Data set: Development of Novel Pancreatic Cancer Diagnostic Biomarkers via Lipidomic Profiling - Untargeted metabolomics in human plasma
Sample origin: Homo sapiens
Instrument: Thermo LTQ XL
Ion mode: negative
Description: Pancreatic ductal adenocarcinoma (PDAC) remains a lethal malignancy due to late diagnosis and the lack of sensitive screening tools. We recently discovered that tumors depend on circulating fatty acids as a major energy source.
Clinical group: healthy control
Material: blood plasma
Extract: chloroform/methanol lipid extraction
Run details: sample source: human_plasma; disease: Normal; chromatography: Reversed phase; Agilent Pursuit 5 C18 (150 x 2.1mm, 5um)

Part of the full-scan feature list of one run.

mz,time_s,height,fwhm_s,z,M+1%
634.3,253,3.8e4,4,-,-
301.2,254,2.2e5,5,1,22
271.2,256,5.6e5,5,1,16
229.2,258,4.2e4,9,-,-
257.2,258,4.2e4,6,-,-
325.3,258,4.0e4,3,-,-
436.3,258,1.3e5,4,-,-
243.2,258,4.0e4,6,-,-
524.3,260,1.1e5,4,-,-
201.1,260,4.2e4,7,-,-
465.3,262,1.1e5,7,-,-
554.3,262,1.0e5,5,-,-
297.2,262,6.7e4,5,-,-
360.3,262,5.3e4,2,-,-
181.0,264,1.4e5,16,-,-
249.0,264,1.0e5,10,-,-
113.0,265,6.8e5,17,-,-
103.0,265,9.5e4,15,-,-
363.2,266,4.2e5,4,1,23
365.2,266,1.3e5,3,-,-
395.2,266,1.1e5,4,-,-
327.2,266,1.5e6,5,1,24
479.4,266,1.2e5,9,-,-
735.6,266,9.1e4,7,-,-
283.2,266,8.2e4,3,-,-
526.3,266,7.0e4,3,-,-
669.6,269,5.8e4,4,-,-
509.3,269,1.7e5,5,-,-
569.4,269,6.5e4,2,-,-
303.2,270,3.9e5,5,1,21
659.5,270,1.6e5,8,1,48
349.3,272,4.3e5,3,-,-
351.3,272,1.3e5,2,-,-
391.3,272,1.2e5,2,-,-
341.3,272,2.2e5,10,-,-
359.3,272,1.4e5,3,-,-
493.4,273,7.7e4,2,-,-
299.3,273,2.4e5,5,-,-
279.2,274,9.3e5,3,1,17
327.3,274,3.1e5,5,-,-
341.3,274,3.0e5,3,-,-
313.3,274,2.5e5,7,-,-
355.3,274,2.0e5,5,-,-
363.2,274,1.9e5,3,-,-
325.2,274,1.1e5,3,-,-
353.3,274,8.4e4,3,-,-
734.4,274,7.2e4,3,-,-
480.3,274,4.8e5,4,1,23
568.4,275,1.5e6,6,1,29
329.2,275,2.1e5,3,-,-
558.3,275,7.3e4,6,-,-
744.4,276,1.1e5,4,-,-
465.3,278,3.1e5,13,1,27
636.3,278,5.2e4,4,-,-
250.1,278,4.9e4,5,-,-
159.1,279,4.4e4,6,-,-
173.1,280,1.2e5,10,-,-
187.1,282,6.8e4,9,-,-
201.1,283,6.2e4,8,-,-
229.2,283,5.6e4,8,-,-
507.4,283,5.3e4,5,-,-
145.1,283,5.0e4,6,-,-
257.2,283,4.7e4,6,-,-
215.2,283,4.4e4,5,-,-
103.0,283,5.6e4,4,-,-
299.3,284,2.8e5,6,1,19
243.2,284,4.5e4,7,-,-
464.3,286,9.8e4,4,-,-
297.2,287,4.6e4,3,-,-
327.3,288,3.1e5,7,1,20
255.2,288,2.7e5,4,-,-
367.3,288,7.3e4,12,-,-
339.3,288,7.0e4,7,-,-
285.2,288,6.4e4,12,-,-
113.0,289,1.0e6,11,-,-
355.3,289,2.5e5,11,-,-
181.0,289,2.3e5,12,-,-
313.3,289,1.1e5,15,-,-
353.3,289,9.4e4,12,-,-
381.3,289,8.4e4,8,-,-
325.3,289,8.3e4,6,-,-
316.9,289,7.6e4,10,-,-
139.0,289,7.0e4,9,-,-
271.2,289,6.0e4,10,-,-
317.2,292,1.6e5,5,-,-
383.4,292,1.2e5,8,-,-
281.2,292,1.0e6,4,1,18
369.3,292,2.0e5,14,-,-
249.0,294,2.0e5,12,-,-
397.4,294,8.0e4,8,-,-
344.3,294,7.7e4,2,-,-
381.3,294,7.3e4,4,-,-
297.2,294,6.9e4,2,-,-
334.3,295,1.4e5,4,-,-
393.3,295,1.3e5,5,-,-
285.2,296,5.0e4,2,-,-
337.3,297,1.0e5,3,-,-
201.1,298,6.8e4,21,-,-
257.2,298,5.9e4,4,-,-
243.2,298,5.3e4,4,-,-
187.1,298,8.5e4,12,-,-
229.2,298,6.4e4,23,-,-
215.2,298,5.4e4,3,-,-
271.2,299,4.5e4,4,-,-
346.2,301,7.7e5,5,1,18
377.3,301,5.7e5,5,1,22
387.3,301,2.0e5,5,-,-
379.3,301,2.0e5,4,-,-
130.9,301,9.2e4,32,-,-
404.3,301,8.8e4,4,-,-
103.0,301,6.7e4,8,-,-
564.3,302,6.7e5,5,1,33
857.5,307,3.9e4,2,-,-
139.0,310,3.2e4,5,-,-
833.5,310,5.4e4,7,-,-
658.5,312,5.6e4,4,-,-
173.1,314,1.5e5,22,-,-
145.1,314,5.6e4,11,-,-
250.1,314,5.4e4,12,-,-
257.2,314,4.9e4,15,-,-
187.1,314,8.2e4,12,-,-
215.2,314,5.4e4,14,-,-
243.2,314,5.3e4,14,-,-
159.1,314,5.2e4,13,-,-
491.3,316,9.7e4,4,-,-
283.3,320,5.3e5,5,1,19
329.3,320,1.2e5,5,-,-
341.3,320,9.7e4,12,-,-
393.2,320,9.4e4,6,-,-
409.4,320,6.7e4,5,-,-
383.4,322,1.6e5,13,-,-
367.2,322,3.2e5,7,-,-
397.4,322,1.5e5,13,-,-
370.3,322,1.2e5,6,-,-
411.4,322,1.1e5,14,-,-
372.3,322,8.1e4,4,-,-
381.3,322,6.6e4,5,-,-
353.3,323,1.6e5,6,-,-
117.0,323,9.2e4,4,-,-
187.1,324,7.1e4,17,-,-
299.3,324,7.0e4,15,-,-
229.2,325,9.5e4,8,-,-
243.2,325,8.7e4,9,-,-
257.2,325,8.2e4,10,-,-
293.2,325,7.8e4,16,-,-
285.2,325,7.2e4,16,-,-
271.2,325,7.1e4,16,-,-
313.3,325,6.8e4,13,-,-
201.1,325,9.4e4,6,-,-
187.1,325,9.3e4,5,-,-
173.1,327,1.6e5,6,-,-
117.0,329,6.3e4,9,-,-
159.0,331,7.2e4,10,-,-
139.0,331,6.9e4,8,-,-
405.3,331,6.4e4,4,-,-
191.0,331,5.2e4,4,-,-
419.3,331,4.4e4,3,-,-
447.4,331,4.4e4,2,-,-
605.4,331,1.5e5,5,1,35
130.9,331,1.4e5,17,-,-
100.9,331,9.2e4,15,-,-
641.4,331,5.7e4,2,-,-
115.9,331,5.5e4,5,-,-
165.0,333,5.7e4,9,-,-
885.5,334,1.1e5,13,1,52
115.1,335,3.9e4,6,-,-
861.5,336,5.6e4,12,-,-
425.4,336,3.3e4,16,-,-
159.0,342,3.5e4,8,-,-
243.2,342,4.4e4,33,-,-
169.0,343,8.6e4,553,-,-
159.1,347,3.9e4,7,-,-
355.3,348,2.5e4,5,-,-
201.1,348,5.4e4,37,-,-
159.1,349,4.3e4,3,-,-
215.2,349,3.8e4,35,-,-
173.1,352,1.2e5,38,-,-
145.1,352,4.7e4,58,-,-
446.4,352,3.3e4,6,-,-
138.0,354,2.7e4,52,-,-
187.1,355,6.5e4,27,-,-
159.1,355,4.5e4,43,-,-
729.6,359,4.6e4,6,-,-
249.0,360,4.6e4,19,-,-
103.0,360,3.6e4,17,-,-
113.0,361,4.4e5,45,-,-
181.0,361,6.3e4,25,-,-
187.1,362,5.9e4,4,-,-
719.5,365,1.1e5,7,1,38
643.6,367,4.1e4,6,-,-
653.6,368,7.3e4,7,1,49
187.1,368,4.5e4,7,-,-
397.4,368,2.2e4,5,-,-
163.0,370,1.6e4,6,-,-
745.5,372,1.7e5,8,1,46
187.1,375,3.9e4,5,-,-
103.0,380,3.1e4,16,-,-
249.0,380,5.1e4,15,-,-
130.0,380,2.7e4,10,-,-
131.0,380,2.6e4,17,-,-
